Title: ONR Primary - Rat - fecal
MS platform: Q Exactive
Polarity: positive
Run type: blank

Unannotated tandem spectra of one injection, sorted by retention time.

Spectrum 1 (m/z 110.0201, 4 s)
{"masses": [87.0042, 96.0093, 77.9989, 81.0338, 72.9376, 86.0066, 53.0392], "heights": [100, 15, 13, 10, 4, 4, 4]}

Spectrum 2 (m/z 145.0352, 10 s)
{"masses": [84.9599, 122.0193, 102.9703, 121.9662, 120.9811, 97.0078, 62.9295], "heights": [100, 57, 20, 13, 5, 4, 3]}

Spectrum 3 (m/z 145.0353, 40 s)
{"masses": [84.9599, 122.0194, 102.9703, 121.9664, 120.9812, 97.0082, 56.9652], "heights": [100, 52, 16, 14, 6, 5, 3]}

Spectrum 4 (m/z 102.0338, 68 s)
{"masses": [84.9599, 56.9653, 71.9522, 79.0181, 88.0232, 87.0681, 60.0449, 74.0605, 97.0078], "heights": [100, 35, 16, 11, 5, 5, 5, 3, 3]}

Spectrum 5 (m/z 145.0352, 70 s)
{"masses": [84.9599, 122.0193, 102.9704, 121.9661, 120.9809, 97.0077], "heights": [100, 57, 18, 14, 6, 5]}

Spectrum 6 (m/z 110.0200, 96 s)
{"masses": [87.0042, 77.9991, 96.0091, 81.0338, 83.0496], "heights": [100, 10, 8, 7, 3]}

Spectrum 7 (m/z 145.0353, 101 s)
{"masses": [84.9599, 122.0194, 102.9702, 121.9663, 120.9812, 97.0077, 62.9295], "heights": [100, 55, 17, 14, 5, 5, 3]}

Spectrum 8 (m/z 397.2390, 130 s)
{"masses": [397.2406, 379.3146, 189.9715, 113.0389, 59.9524], "heights": [100, 83, 5, 5, 4]}

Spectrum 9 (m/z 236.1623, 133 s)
{"masses": [236.1623, 107.0861, 90.9768, 95.0858, 95.0495, 135.1173, 102.8583, 137.0962, 214.7490, 179.1070], "heights": [100, 7, 5, 5, 4, 4, 4, 4, 4, 4]}

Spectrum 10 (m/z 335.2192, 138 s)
{"masses": [335.2191, 213.1144, 200.8513, 69.0449, 248.8981, 175.2229, 59.0832], "heights": [100, 5, 4, 3, 3, 3, 3]}

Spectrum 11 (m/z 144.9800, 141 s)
{"masses": [121.9662, 62.9295, 103.9556, 144.9822], "heights": [100, 18, 12, 5]}

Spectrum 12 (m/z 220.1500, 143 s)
{"masses": [156.9697, 220.1483, 138.9589, 205.1235, 113.9642, 174.9809, 179.9865, 131.9743, 133.9538, 72.9375], "heights": [100, 29, 28, 20, 17, 6, 6, 5, 5, 5]}

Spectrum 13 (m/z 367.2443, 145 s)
{"masses": [367.2444, 320.2556, 93.9012, 79.0192, 61.0310, 71.0776], "heights": [100, 30, 5, 5, 5, 5]}

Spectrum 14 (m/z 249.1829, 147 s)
{"masses": [249.1830, 81.0702, 95.0856, 124.0874, 121.1006, 109.1019, 95.0493], "heights": [100, 11, 7, 7, 5, 5, 4]}

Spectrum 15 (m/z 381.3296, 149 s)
{"masses": [381.3297, 145.0429, 129.0478, 363.3196, 131.0269, 365.2995, 347.2886, 363.2314, 72.9544, 147.0219], "heights": [100, 22, 19, 8, 4, 3, 2, 1, 1, 1]}

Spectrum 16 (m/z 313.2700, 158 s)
{"masses": [239.1072, 57.0703, 69.0702, 81.0702, 109.1012, 67.0547, 135.1172, 95.0856, 295.1671, 267.1767], "heights": [100, 78, 77, 75, 73, 56, 56, 56, 55, 54]}

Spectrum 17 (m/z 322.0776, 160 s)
{"masses": [299.0615, 283.0304, 300.0625, 281.0511, 266.9984], "heights": [100, 15, 13, 11, 3]}

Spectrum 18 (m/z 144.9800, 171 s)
{"masses": [121.9663, 62.9295, 103.9557, 144.9823], "heights": [100, 20, 11, 6]}

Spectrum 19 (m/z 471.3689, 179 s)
{"masses": [171.0143, 239.1135, 153.0037, 155.0189, 455.8504, 114.9566, 71.9835], "heights": [100, 27, 12, 8, 7, 6, 5]}

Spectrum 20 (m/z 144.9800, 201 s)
{"masses": [121.9663, 62.9296, 103.9557, 144.9823], "heights": [100, 19, 11, 7]}

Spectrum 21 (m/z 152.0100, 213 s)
{"masses": [88.0044, 97.0097, 111.0204, 115.9642, 89.0020, 100.0142, 133.9749, 98.0075, 138.9801, 78.9993], "heights": [100, 54, 20, 20, 18, 15, 13, 10, 10, 7]}

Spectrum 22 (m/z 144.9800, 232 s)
{"masses": [121.9662, 62.9295, 103.9556, 144.9822], "heights": [100, 18, 11, 6]}

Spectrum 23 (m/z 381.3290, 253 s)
{"masses": [381.3302, 129.0476, 145.0427, 363.3212, 137.1631, 145.9272, 83.9672, 120.9369, 79.8783], "heights": [100, 23, 19, 4, 3, 3, 3, 3, 3]}

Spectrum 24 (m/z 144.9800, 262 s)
{"masses": [121.9662, 62.9295, 103.9556, 144.9822], "heights": [100, 21, 12, 6]}

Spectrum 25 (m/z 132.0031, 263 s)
{"masses": [88.0043, 90.9766, 97.0095, 89.0019, 91.0541, 98.0073, 115.9642, 117.9596, 73.0286], "heights": [100, 70, 43, 33, 27, 21, 17, 5, 4]}

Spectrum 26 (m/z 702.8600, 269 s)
{"masses": [226.9517, 158.9643, 90.9768, 294.9410, 362.9296, 643.6152, 429.4066, 243.9596, 300.9033], "heights": [100, 63, 57, 4, 4, 4, 3, 3, 3]}

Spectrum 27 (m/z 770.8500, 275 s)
{"masses": [226.9514, 158.9644, 90.9767, 362.9277, 237.2498, 267.3060, 166.0875], "heights": [100, 68, 60, 12, 6, 6, 5]}

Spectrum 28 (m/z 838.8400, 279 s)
{"masses": [226.9520, 158.9644, 90.9771, 548.4606, 362.9324, 321.6985, 289.2506, 189.2083, 66.8801], "heights": [100, 58, 28, 7, 7, 6, 6, 6, 5]}

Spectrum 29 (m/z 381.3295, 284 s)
{"masses": [381.3300, 129.0480, 145.0428, 337.8433, 320.7003, 131.0281, 347.2864, 363.3228, 187.9193, 247.9564], "heights": [100, 24, 19, 4, 4, 4, 4, 4, 4, 3]}

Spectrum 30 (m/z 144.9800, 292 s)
{"masses": [121.9662, 62.9295, 103.9556, 144.9823], "heights": [100, 20, 12, 6]}

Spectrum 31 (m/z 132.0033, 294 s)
{"masses": [90.9768, 88.0043, 97.0098, 89.0021, 91.0544, 115.9645, 98.0074, 62.9296, 118.0190], "heights": [100, 62, 46, 26, 19, 19, 18, 5, 5]}

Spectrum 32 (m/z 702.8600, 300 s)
{"masses": [226.9519, 158.9642, 90.9767, 362.9272, 294.9382, 554.6089, 237.2099], "heights": [100, 74, 66, 11, 4, 4, 3]}

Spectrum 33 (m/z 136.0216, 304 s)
{"masses": [136.0217, 94.0651], "heights": [100, 14]}

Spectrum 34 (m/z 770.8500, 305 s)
{"masses": [226.9521, 158.9644, 90.9767, 362.9269, 486.0950, 604.4873, 219.1908, 636.8447, 324.1627, 225.8243], "heights": [100, 67, 58, 9, 5, 5, 4, 4, 4, 4]}

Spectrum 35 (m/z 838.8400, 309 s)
{"masses": [226.9518, 158.9648, 90.9769, 362.9273, 577.6592, 384.7028, 127.8462, 57.0016], "heights": [100, 49, 34, 14, 5, 4, 3, 3]}

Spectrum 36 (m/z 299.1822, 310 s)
{"masses": [299.1824, 162.9982, 253.1775, 211.2662, 249.7309], "heights": [100, 8, 7, 6, 6]}

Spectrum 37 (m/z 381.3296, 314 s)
{"masses": [381.3304, 145.0428, 129.0480, 363.3203, 365.3023, 159.8592, 202.9369], "heights": [100, 25, 21, 6, 3, 3, 3]}

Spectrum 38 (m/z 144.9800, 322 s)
{"masses": [121.9662, 62.9295, 103.9556, 144.9823], "heights": [100, 17, 12, 6]}

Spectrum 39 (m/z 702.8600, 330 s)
{"masses": [226.9516, 158.9643, 90.9768, 362.9277, 294.9381], "heights": [100, 63, 56, 8, 7]}

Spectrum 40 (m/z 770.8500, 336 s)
{"masses": [226.9516, 158.9643, 90.9768, 362.9284, 557.4601, 744.5793, 510.1049, 161.8969, 160.1682, 86.8630], "heights": [100, 65, 57, 14, 4, 4, 4, 3, 3, 3]}

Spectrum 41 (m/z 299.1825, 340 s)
{"masses": [299.1833, 162.9981, 253.1784, 192.9828, 237.8184, 101.9569, 200.8202], "heights": [100, 9, 6, 6, 5, 5, 4]}

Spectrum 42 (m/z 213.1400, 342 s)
{"masses": [213.1419, 145.0431, 129.0478, 195.1313, 63.0790, 60.0450], "heights": [100, 33, 25, 23, 4, 3]}

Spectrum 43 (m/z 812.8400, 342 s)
{"masses": [200.9519, 64.9779, 336.9275, 90.9768, 314.2287, 359.2520, 133.9718, 256.7337, 52.9126], "heights": [100, 36, 11, 11, 8, 7, 7, 7, 5]}

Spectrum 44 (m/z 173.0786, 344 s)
{"masses": [173.0784, 90.9767, 155.0639, 132.0811, 156.8127], "heights": [100, 82, 7, 7, 3]}

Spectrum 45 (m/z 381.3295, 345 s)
{"masses": [381.3298, 145.0430, 129.0481, 363.3191, 347.2867, 131.0269, 365.3015, 152.9854, 113.0163, 91.0826], "heights": [100, 18, 16, 6, 5, 2, 1, 1, 1, 1]}

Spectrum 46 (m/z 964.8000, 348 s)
{"masses": [216.9416, 148.9540, 90.9768, 352.9163, 200.9521, 488.8916, 226.9515, 148.1493, 158.9648, 66.0304], "heights": [100, 33, 27, 14, 11, 8, 7, 7, 6, 6]}

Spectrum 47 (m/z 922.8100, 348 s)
{"masses": [174.9532, 200.9525, 310.9282, 64.9779, 242.9407, 226.9516, 90.9767, 378.9155, 158.9642, 446.9036], "heights": [100, 73, 52, 40, 37, 33, 32, 28, 20, 11]}

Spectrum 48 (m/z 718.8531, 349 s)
{"masses": [174.9533, 200.9521, 64.9779, 310.9281, 242.9404, 378.9153, 90.9768, 158.9645, 106.9657, 226.9515], "heights": [100, 57, 50, 42, 28, 22, 14, 14, 7, 7]}

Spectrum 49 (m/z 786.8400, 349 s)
{"masses": [174.9532, 200.9522, 64.9779, 310.9276, 378.9157, 242.9401, 90.9768, 158.9649, 226.9517, 336.9261], "heights": [100, 50, 46, 40, 26, 16, 13, 10, 5, 3]}

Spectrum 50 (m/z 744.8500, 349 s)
{"masses": [200.9524, 64.9778, 336.9270, 90.9768, 404.9159, 226.9520, 158.9648], "heights": [100, 53, 21, 6, 5, 5, 3]}

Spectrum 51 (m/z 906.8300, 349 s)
{"masses": [226.9519, 158.9642, 90.9767, 362.9265, 430.9149, 271.2086, 272.3337, 487.5010, 344.8431, 308.1100], "heights": [100, 57, 40, 9, 8, 5, 4, 4, 4, 4]}

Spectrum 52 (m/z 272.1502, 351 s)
{"masses": [272.1486, 148.0871, 230.1397, 124.0872, 213.1156, 189.1134, 231.1253, 149.0719, 254.1404, 90.9771], "heights": [100, 50, 36, 32, 30, 29, 23, 10, 9, 6]}

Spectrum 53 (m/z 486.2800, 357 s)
{"masses": [445.2518, 64.9779, 444.2550, 281.0759, 428.3832, 90.9771], "heights": [100, 36, 19, 9, 9, 9]}

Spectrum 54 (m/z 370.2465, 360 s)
{"masses": [124.0871, 324.3259, 325.3310, 90.9767, 350.1097, 64.9780, 74.0389], "heights": [100, 31, 7, 5, 4, 4, 4]}

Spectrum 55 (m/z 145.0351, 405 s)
{"masses": [122.0193, 84.9599, 121.9662, 102.9704, 62.9295, 97.0077, 103.9557, 120.9812], "heights": [100, 88, 53, 14, 8, 8, 6, 6]}

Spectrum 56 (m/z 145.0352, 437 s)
{"masses": [84.9599, 122.0193, 121.9662, 102.9703, 97.0076, 120.9811, 62.9296], "heights": [100, 71, 21, 19, 5, 5, 4]}

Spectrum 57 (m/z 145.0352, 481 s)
{"masses": [84.9599, 122.0193, 121.9663, 102.9703, 120.9810, 97.0076], "heights": [100, 58, 16, 15, 5, 4]}

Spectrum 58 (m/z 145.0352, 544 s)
{"masses": [84.9599, 122.0193, 102.9703, 121.9661, 120.9810, 97.0077, 85.9633], "heights": [100, 57, 17, 12, 6, 4, 3]}

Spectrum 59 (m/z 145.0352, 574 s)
{"masses": [122.0193, 84.9599, 121.9662, 102.9702, 97.0078, 100.1127, 104.0089], "heights": [100, 77, 22, 12, 6, 3, 3]}

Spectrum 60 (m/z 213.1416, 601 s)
{"masses": [149.9407, 213.1418, 131.9299, 173.0012, 129.0479, 145.0430, 88.0758, 131.9744, 154.9912, 172.9585], "heights": [100, 71, 52, 30, 24, 24, 21, 10, 8, 7]}

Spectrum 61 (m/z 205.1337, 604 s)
{"masses": [205.1344, 113.9643, 131.9745, 116.0526, 158.0134], "heights": [100, 34, 13, 7, 6]}

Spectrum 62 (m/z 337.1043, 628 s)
{"masses": [337.1068, 64.9781, 90.9769, 334.9919, 274.2376, 130.8474], "heights": [100, 18, 7, 5, 5, 4]}

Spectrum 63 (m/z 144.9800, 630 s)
{"masses": [121.9662, 62.9295, 103.9556, 144.9822], "heights": [100, 20, 12, 6]}

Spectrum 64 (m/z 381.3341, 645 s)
{"masses": [381.3311, 367.1918, 129.0478, 326.1533, 237.1032, 94.9052, 62.8933], "heights": [100, 88, 21, 17, 16, 14, 12]}

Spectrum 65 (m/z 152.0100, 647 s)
{"masses": [88.0043, 97.0097, 111.0207, 87.0034, 70.9581], "heights": [100, 20, 14, 13, 10]}

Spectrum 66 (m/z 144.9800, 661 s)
{"masses": [121.9662, 62.9295, 103.9556, 144.9822], "heights": [100, 18, 11, 6]}

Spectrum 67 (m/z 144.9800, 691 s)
{"masses": [121.9662, 62.9295, 103.9556, 144.9822], "heights": [100, 19, 11, 6]}

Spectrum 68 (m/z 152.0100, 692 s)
{"masses": [88.0044, 97.0097, 115.9642, 111.0202, 100.0141, 133.9745, 89.0018, 138.9803, 98.0073, 78.9990], "heights": [100, 52, 19, 18, 16, 14, 13, 8, 7, 6]}

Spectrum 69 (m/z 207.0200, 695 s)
{"masses": [115.9642, 133.9747, 184.0016, 165.9910, 156.9909, 116.9724], "heights": [100, 29, 11, 6, 4, 4]}

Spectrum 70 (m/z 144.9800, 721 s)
{"masses": [121.9662, 62.9295, 103.9556, 144.9822], "heights": [100, 18, 12, 6]}

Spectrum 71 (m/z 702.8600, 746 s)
{"masses": [226.9517, 158.9643, 90.9767, 362.9272, 590.6036, 465.3283, 318.9930, 530.3409], "heights": [100, 60, 50, 7, 4, 3, 3, 3]}

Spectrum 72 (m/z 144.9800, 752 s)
{"masses": [121.9662, 62.9295, 103.9556, 144.9822], "heights": [100, 19, 12, 6]}

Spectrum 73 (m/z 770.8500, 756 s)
{"masses": [226.9518, 90.9767, 158.9642, 746.0820, 205.2108, 81.1010, 76.9057], "heights": [100, 65, 64, 7, 6, 5, 5]}

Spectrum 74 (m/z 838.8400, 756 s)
{"masses": [226.9521, 90.9768, 158.9641, 362.9252, 759.9352, 542.1146, 85.8935, 225.8364, 350.1539, 481.5154], "heights": [100, 59, 49, 11, 8, 7, 7, 7, 7, 7]}

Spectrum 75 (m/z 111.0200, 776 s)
{"masses": [69.0452, 70.0655, 83.0605, 68.9665], "heights": [100, 89, 20, 16]}

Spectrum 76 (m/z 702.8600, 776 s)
{"masses": [226.9517, 90.9766, 158.9642, 362.9255, 374.7912], "heights": [100, 61, 59, 7, 3]}

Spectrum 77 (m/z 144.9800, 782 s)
{"masses": [121.9662, 62.9295, 103.9556, 144.9822], "heights": [100, 19, 12, 6]}

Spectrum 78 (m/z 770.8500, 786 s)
{"masses": [226.9520, 158.9643, 90.9768, 362.9268, 91.9152, 466.7849, 82.0125, 351.9237], "heights": [100, 84, 54, 10, 6, 5, 5, 5]}

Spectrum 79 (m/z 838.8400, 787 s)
{"masses": [226.9514, 158.9647, 90.9767, 362.9290, 543.3074, 56.9286, 310.1360, 86.0143, 113.8827, 148.8089], "heights": [100, 57, 56, 22, 7, 6, 6, 6, 6, 5]}

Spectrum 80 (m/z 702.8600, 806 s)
{"masses": [226.9518, 90.9767, 158.9643, 362.9270, 294.9383], "heights": [100, 61, 59, 12, 8]}

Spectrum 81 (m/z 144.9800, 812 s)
{"masses": [121.9662, 62.9295, 103.9556, 144.9823], "heights": [100, 19, 12, 7]}

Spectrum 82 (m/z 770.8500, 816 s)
{"masses": [226.9517, 158.9643, 90.9767, 362.9266, 294.9375, 648.4078, 171.1536, 219.1586], "heights": [100, 64, 39, 20, 5, 4, 4, 4]}

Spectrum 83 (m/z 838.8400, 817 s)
{"masses": [226.9518, 158.9640, 90.9767, 362.9294, 213.9480, 211.1943, 97.9580, 167.8201], "heights": [100, 66, 42, 10, 4, 4, 4, 4]}

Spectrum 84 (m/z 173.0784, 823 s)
{"masses": [173.0787, 90.9768, 132.0805, 118.9677, 79.0280], "heights": [100, 71, 11, 3, 3]}

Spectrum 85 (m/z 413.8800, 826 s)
{"masses": [90.9768, 158.9639, 64.9779, 275.1100, 74.9690], "heights": [100, 32, 11, 5, 4]}

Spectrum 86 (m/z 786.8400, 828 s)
{"masses": [174.9531, 200.9520, 64.9778, 310.9276, 378.9149, 242.9396, 226.9517, 90.9765, 158.9641, 446.9025], "heights": [100, 43, 41, 31, 25, 20, 12, 8, 5, 3]}

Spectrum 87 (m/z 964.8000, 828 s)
{"masses": [216.9419, 148.9537, 352.9165, 90.9769, 200.9525, 420.9057, 158.9645, 226.9532, 641.6110, 220.9423], "heights": [100, 52, 43, 31, 15, 13, 11, 8, 7, 7]}

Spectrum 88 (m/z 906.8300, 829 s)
{"masses": [226.9520, 158.9643, 90.9767, 362.9277, 430.9113], "heights": [100, 51, 37, 13, 4]}

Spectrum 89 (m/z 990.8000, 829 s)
{"masses": [174.9530, 200.9514, 90.9768, 310.9279, 64.9779, 378.9168, 158.9641, 242.9402, 226.9506, 117.9957], "heights": [100, 56, 29, 27, 25, 23, 14, 14, 7, 6]}

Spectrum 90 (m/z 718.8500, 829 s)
{"masses": [174.9534, 200.9526, 310.9283, 64.9778, 378.9154, 242.9417, 90.9768, 226.9525, 158.9643, 263.7475], "heights": [100, 53, 42, 41, 25, 21, 19, 16, 10, 5]}

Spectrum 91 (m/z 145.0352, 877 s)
{"masses": [122.0193, 121.9663, 84.9599, 62.9296, 97.0077, 103.9556, 102.9705], "heights": [100, 51, 25, 9, 8, 5, 4]}

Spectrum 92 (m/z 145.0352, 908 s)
{"masses": [122.0193, 84.9599, 121.9661, 102.9704, 97.0077, 126.9556], "heights": [100, 59, 21, 11, 8, 5]}

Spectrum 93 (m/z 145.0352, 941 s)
{"masses": [122.0194, 84.9599, 121.9663, 102.9703, 97.0078, 85.9631, 120.9813], "heights": [100, 80, 22, 15, 9, 7, 3]}
